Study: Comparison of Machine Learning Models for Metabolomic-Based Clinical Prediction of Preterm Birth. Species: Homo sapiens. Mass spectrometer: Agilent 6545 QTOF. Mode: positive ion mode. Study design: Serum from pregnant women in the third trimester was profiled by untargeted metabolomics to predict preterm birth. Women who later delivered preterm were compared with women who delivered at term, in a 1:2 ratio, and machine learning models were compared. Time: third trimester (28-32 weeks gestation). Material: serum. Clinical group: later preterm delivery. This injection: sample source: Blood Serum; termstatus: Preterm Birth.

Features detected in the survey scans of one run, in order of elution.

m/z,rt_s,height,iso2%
181.060,222,5.6e2,-
300.201,223,6.8e2,-
161.064,223,6.8e2,-
217.098,223,2.3e3,-
259.114,223,3.6e3,-
238.104,223,6.0e2,-
163.073,224,2.8e3,-
213.109,224,2.6e3,-
122.045,224,2.1e3,-
131.049,224,1.7e3,-
209.137,224,1.3e3,-
102.032,224,1.1e3,-
81.017,224,2.0e3,-
110.536,224,9.9e2,-
130.030,224,8.2e2,-
180.577,224,6.5e2,-
225.043,224,2.9e3,-
207.062,224,2.6e3,-
187.096,224,1.2e3,-
151.076,224,1.1e3,-
142.054,224,7.6e2,-
90.976,224,6.4e2,-
169.086,225,1.9e3,-
249.070,225,1.6e3,-
200.089,225,1.2e3,-
240.120,225,1.1e3,-
243.054,225,8.2e2,-
142.544,225,7.2e2,-
205.105,225,8.6e2,-
653.360,225,6.7e2,-
252.133,226,1.8e3,-
129.102,226,1.2e3,-
159.112,226,1.1e3,-
319.135,226,2.6e3,-
233.126,227,2.8e3,-
122.054,227,1.2e3,-
330.177,227,1.2e3,-
195.099,227,3.1e3,-
140.107,227,1.3e3,-
142.976,227,1.1e3,-
283.165,227,5.9e2,-
343.031,227,4.2e3,-
254.135,227,2.0e3,-
359.166,227,8.7e2,-
190.050,227,6.5e2,-
133.538,228,1.2e3,-
155.106,228,8.6e2,-
232.154,228,5.6e2,-
293.098,228,6.0e2,-
144.101,228,4.2e3,-
125.107,228,2.6e3,-
430.230,228,2.2e3,-
267.119,228,1.8e3,-
98.096,228,6.1e2,-
315.147,229,1.5e3,-
464.235,229,1.0e3,-
178.083,229,1.6e3,-
545.292,229,1.5e3,-
217.103,229,6.6e2,-
271.114,229,2.3e3,-
528.285,229,1.7e3,-
102.091,229,1.2e3,-
283.114,229,1.1e3,-
229.104,230,3.3e3,-
295.128,230,1.1e3,-
315.482,230,7.2e2,-
248.127,230,1.1e3,-
160.169,230,8.2e2,-
290.158,230,1.5e3,-
139.075,230,7.8e2,-
151.075,230,6.9e2,-
111.080,230,6.0e2,-
113.025,231,6.5e2,-
97.065,231,5.6e2,-
193.083,231,2.0e3,-
243.083,231,1.9e3,-
188.070,231,1.9e3,-
294.133,231,1.1e3,-
483.256,231,9.7e2,-
505.300,231,6.8e2,-
225.073,232,2.4e3,-
146.059,232,7.3e2,-
215.088,232,2.3e3,-
270.129,232,1.3e3,-
307.128,232,2.6e3,-
285.129,233,1.6e3,-
195.099,233,3.2e3,-
257.135,233,9.9e2,-
196.095,234,1.2e3,-
212.127,234,3.8e3,-
138.091,234,7.6e2,-
193.046,234,3.2e3,-
256.024,234,6.6e2,-
233.125,235,1.6e3,-
171.065,235,1.3e3,-
330.177,235,9.5e2,-
243.119,235,2.1e3,-
179.127,235,1.2e3,-
359.166,235,1.1e3,-
240.158,235,8.8e2,-
199.057,235,3.1e3,-
125.107,235,2.7e3,-
208.094,235,1.1e3,-
122.096,236,3.8e3,-
88.039,236,1.7e3,-
374.203,236,1.4e3,-
225.159,236,6.9e2,-
650.312,236,5.9e2,-
125.059,236,2.3e3,-
224.090,236,1.6e3,-
289.124,237,3.0e3,-
123.080,237,1.8e3,-
172.097,237,5.9e2,-
191.029,237,1.3e3,-
176.067,237,1.3e3,-
344.226,237,1.1e3,-
194.117,237,8.2e2,-
277.151,237,4.3e3,-
182.115,237,4.2e3,-
195.062,237,1.8e3,-
303.131,237,8.3e2,-
247.078,237,6.9e2,-
124.076,237,6.8e2,-
101.059,237,5.5e2,-
170.081,238,1.2e3,-
101.020,238,9.6e2,-
105.033,238,5.5e2,-
192.062,238,3.4e3,-
257.098,238,1.4e3,-
291.166,238,1.8e3,-
163.039,238,1.7e3,-
263.073,238,1.6e3,-
203.028,239,9.6e2,-
404.213,239,1.2e3,-
211.057,239,1.1e3,-
119.523,239,5.6e2,-
515.282,239,1.4e3,-
183.062,239,1.4e3,-
183.101,240,3.0e3,-
388.219,240,8.5e2,-
589.318,240,8.1e2,-
559.307,240,8.4e2,-
265.103,240,6.6e2,-
176.037,240,6.4e2,-
127.038,240,6.4e2,-
360.196,240,5.8e2,-
285.155,240,5.6e2,-
189.013,240,2.9e3,-
541.297,240,1.9e3,-
151.073,240,1.1e3,-
386.203,240,8.1e2,-
158.048,240,7.3e2,-
167.031,240,7.0e2,-
182.995,240,5.8e2,-
137.534,240,5.8e2,-
656.360,241,3.0e3,-
210.043,241,8.5e2,-
594.324,241,8.3e2,-
764.429,241,6.5e2,-
179.067,241,3.5e3,-
290.158,241,2.4e3,-
204.158,241,6.2e2,-
255.120,241,2.6e3,-
639.353,241,2.5e3,-
363.161,241,1.7e3,-
226.105,241,8.9e2,-
158.117,241,6.0e2,-
728.381,241,5.9e2,-
215.022,242,8.1e2,-
667.376,242,6.1e2,-
198.110,242,1.0e3,-
700.387,242,8.2e2,-
196.058,243,2.4e3,-
542.297,243,6.2e2,-
97.065,243,6.4e2,-
251.088,243,5.9e2,-
281.135,243,5.9e2,-
196.094,243,3.1e3,-
189.050,243,1.7e3,-
536.269,243,9.8e2,-
524.282,243,6.1e2,-
128.070,244,6.3e2,-
183.033,244,6.1e2,-
293.185,244,1.3e3,-
155.106,244,5.8e2,-
284.184,244,5.6e2,-
165.048,245,1.6e3,-
100.075,245,1.6e3,-
366.237,245,1.1e3,-
115.040,245,6.9e2,-
211.057,246,1.7e3,-
169.084,246,8.0e2,-
256.117,246,5.9e2,-
275.079,246,7.3e2,-
441.245,246,6.4e2,-
254.174,246,6.2e2,-
127.038,247,7.0e2,-
177.050,247,6.9e2,-
255.083,248,9.8e2,-
127.056,248,5.8e2,-
264.124,248,2.2e3,-
243.083,248,1.4e3,-
237.073,248,5.8e2,-
202.083,248,5.7e2,-
224.090,249,9.0e2,-
129.090,249,7.0e2,-
251.124,249,2.5e3,-
203.139,249,1.2e3,-
177.100,249,8.6e2,-
186.068,249,6.9e2,-
141.091,249,1.3e3,-
95.049,249,8.8e2,-
153.090,249,6.3e2,-
185.078,250,2.1e3,-
344.193,250,2.2e3,-
366.237,250,2.2e3,-
221.128,250,1.3e3,-
205.083,250,1.3e3,-
183.033,250,5.7e2,-
152.036,251,1.7e3,-
309.081,251,8.9e2,-
253.153,251,8.4e2,-
91.054,251,5.8e2,-
213.073,251,2.0e3,-
172.549,251,8.1e2,-
372.497,251,1.6e3,-
550.258,251,1.6e3,-
149.023,251,7.5e2,-
223.059,251,7.0e2,-
263.051,252,2.6e3,-
333.149,252,2.3e3,-
160.133,252,2.1e3,-
202.047,252,6.7e2,-
105.033,252,1.7e3,-
218.063,252,9.2e2,-
114.128,252,8.1e2,-
140.012,252,6.8e2,-
558.241,252,6.0e2,-
180.065,252,1.2e3,-
350.206,252,6.0e2,-
197.115,253,1.4e3,-
207.099,253,9.1e2,-
291.167,253,8.0e2,-
227.149,253,7.1e2,-
407.187,253,9.3e2,-
123.080,253,1.6e3,-
193.143,253,1.2e3,-
278.098,254,6.0e2,-
311.886,254,2.9e3,-
402.862,254,2.5e3,-
622.762,254,1.9e3,-
235.093,254,1.9e3,-
312.136,254,1.8e3,-
148.562,254,1.1e3,-
301.094,254,8.0e2,-
420.835,254,6.7e2,-
222.148,254,6.5e2,-
636.761,254,5.8e2,-
116.049,255,4.0e3,-
353.490,255,3.1e3,-
521.748,255,2.1e3,-
402.234,255,2.0e3,-
625.771,255,1.3e3,-
811.455,255,1.2e3,-
287.145,255,9.6e2,-
633.753,255,6.0e2,-
670.376,255,1.2e3,-
217.098,255,1.1e3,-
529.731,255,9.4e2,-
230.107,255,7.9e2,-
166.086,255,6.6e2,-
129.091,255,5.7e2,-
635.351,255,1.2e3,-
723.402,255,7.2e2,-
750.422,256,3.7e3,-
686.807,256,2.8e3,-
463.529,256,2.7e3,-
347.898,256,1.9e3,-
348.149,256,1.5e3,-
626.350,256,1.2e3,-
522.250,256,1.1e3,-
253.141,256,8.6e2,-
694.789,256,8.5e2,-
697.797,256,7.1e2,-
532.739,256,5.9e2,-
450.880,256,1.9e3,-
326.391,256,7.7e2,-
651.273,256,5.8e2,-
434.518,256,1.6e3,-
643.290,256,1.3e3,-
326.141,256,1.0e3,-
421.870,256,9.7e2,-
765.417,256,5.9e2,-
876.483,256,5.8e2,-
207.062,257,1.5e3,-
768.848,257,8.1e2,-
175.073,257,7.8e2,-
361.150,257,6.5e2,-
504.777,257,6.3e2,-
179.154,257,6.3e2,-
652.365,257,2.3e3,-
162.128,257,5.5e2,-
177.052,257,1.7e3,-
705.392,257,1.1e3,-
109.064,258,6.3e2,-
208.094,258,6.3e2,-
227.088,258,2.8e3,-
169.086,258,1.8e3,-
273.130,258,1.4e3,-
194.115,258,7.1e2,-
152.070,258,6.1e2,-
153.067,258,5.5e2,-
552.313,258,7.9e2,-
363.197,259,4.0e3,-
234.109,259,1.6e3,-
254.174,259,1.1e3,-
267.119,259,3.0e3,-
271.114,259,2.1e3,-
441.737,259,7.5e2,-
135.080,259,6.4e2,-
923.526,259,5.5e2,-
210.043,259,1.2e3,-
215.022,259,1.2e3,-
254.136,259,9.8e2,-
737.418,260,1.2e3,-
432.278,260,7.3e2,-
202.180,260,1.0e3,-
878.497,260,4.0e3,10
257.135,260,1.8e3,-
781.444,260,1.1e3,-
496.548,260,8.7e2,-
764.434,260,8.0e2,-
766.301,260,5.9e2,-
386.204,260,5.7e2,-
376.906,261,3.1e3,-
214.105,261,2.0e3,-
755.310,261,1.4e3,-
989.564,261,9.7e2,-
560.311,261,6.9e2,-
507.195,261,6.7e2,-
450.743,261,6.3e2,-
514.519,261,5.9e2,-
376.656,261,3.4e3,-
707.408,261,3.4e3,11
752.302,261,1.8e3,-
862.494,261,7.7e2,-
763.434,261,1.7e3,-
763.293,261,7.9e2,-
816.459,261,6.0e2,-
154.086,262,3.2e3,-
197.078,262,2.7e3,-
179.067,262,8.7e2,-
114.091,262,1.2e3,-
189.050,262,8.8e2,-
153.090,262,5.9e2,-
247.141,262,5.7e2,-
971.555,262,1.6e3,-
136.075,262,7.2e2,-
419.755,262,6.0e2,-
506.778,262,6.0e2,-
242.111,262,5.6e2,-
120.055,263,8.0e2,-
400.219,263,7.8e2,-
217.102,263,6.9e2,-
303.140,263,3.1e3,-
333.150,263,9.1e2,-
238.107,263,7.1e2,-
253.104,263,3.3e3,-
506.277,263,1.1e3,-
166.122,263,8.7e2,-
545.268,263,6.0e2,-
239.088,264,3.3e3,-
972.557,264,8.9e2,-
161.057,264,7.6e2,-
150.091,264,5.5e2,-
209.078,264,3.6e3,-
235.070,264,1.1e3,-
293.083,264,9.6e2,-
377.176,265,1.2e3,-
521.255,265,6.4e2,-
505.870,265,5.9e2,-
402.234,265,2.5e3,-
739.329,265,1.7e3,-
284.146,265,1.3e3,-
477.305,265,9.2e2,-
172.133,265,7.9e2,-
361.181,265,7.3e2,-
609.789,265,2.3e3,-
497.272,265,1.8e3,-
419.511,265,5.5e2,-
123.091,266,8.6e2,-
223.093,266,3.9e3,-
225.073,266,2.1e3,-
183.101,266,8.3e2,-
238.110,266,6.9e2,-
91.007,266,5.9e2,-
498.274,266,5.5e2,-
263.115,267,8.2e2,-
749.381,267,3.1e3,10
516.757,267,1.7e3,-
